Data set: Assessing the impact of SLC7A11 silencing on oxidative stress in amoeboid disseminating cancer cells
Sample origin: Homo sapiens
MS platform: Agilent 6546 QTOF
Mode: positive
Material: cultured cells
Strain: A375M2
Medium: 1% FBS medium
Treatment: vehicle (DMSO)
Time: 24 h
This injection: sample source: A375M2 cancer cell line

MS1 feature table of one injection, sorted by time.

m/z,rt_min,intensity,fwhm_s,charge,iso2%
505.067,4.39,5.7e3,8,-,-
703.002,4.39,5.4e3,7,-,-
227.032,4.41,1.6e4,8,-,-
423.134,4.41,1.6e4,7,1,26
733.136,4.41,8.1e3,6,1,-
100.075,4.41,6.9e3,14,-,-
285.038,4.41,5.2e3,9,-,-
414.995,4.42,2.9e4,9,1,-
259.073,4.42,1.7e4,15,1,9
401.007,4.42,1.1e4,9,-,-
370.102,4.42,1.1e4,18,1,-
269.060,4.42,1.0e4,10,1,20
153.101,4.42,9.1e3,15,-,-
677.137,4.42,8.5e3,6,-,-
683.154,4.42,6.9e3,5,-,-
337.008,4.42,6.6e3,11,-,-
399.016,4.42,6.0e3,7,-,-
322.075,4.42,5.8e3,7,-,-
445.116,4.42,5.6e3,8,1,-
661.164,4.42,5.1e3,6,-,-
455.083,4.42,4.9e3,7,-,-
213.068,4.44,1.6e4,16,1,-
461.093,4.44,1.5e4,9,1,-
101.070,4.44,1.3e4,11,-,-
143.117,4.44,1.3e4,10,-,-
452.942,4.44,1.3e4,8,-,-
181.096,4.44,1.1e4,20,-,-
467.109,4.44,8.6e3,7,-,-
368.990,4.44,5.6e3,12,-,-
143.081,4.46,2.0e4,14,-,-
436.976,4.46,1.1e4,11,-,-
166.016,4.46,8.0e3,12,-,-
261.023,4.46,7.3e3,11,-,-
458.959,4.47,6.0e3,9,-,-
502.150,4.47,5.6e3,6,-,-
280.090,4.49,3.0e4,8,1,-
475.298,4.49,9.9e3,8,1,-
344.129,4.49,7.2e3,4,-,-
307.020,4.49,7.0e3,12,-,-
112.111,4.51,2.5e4,31,-,-
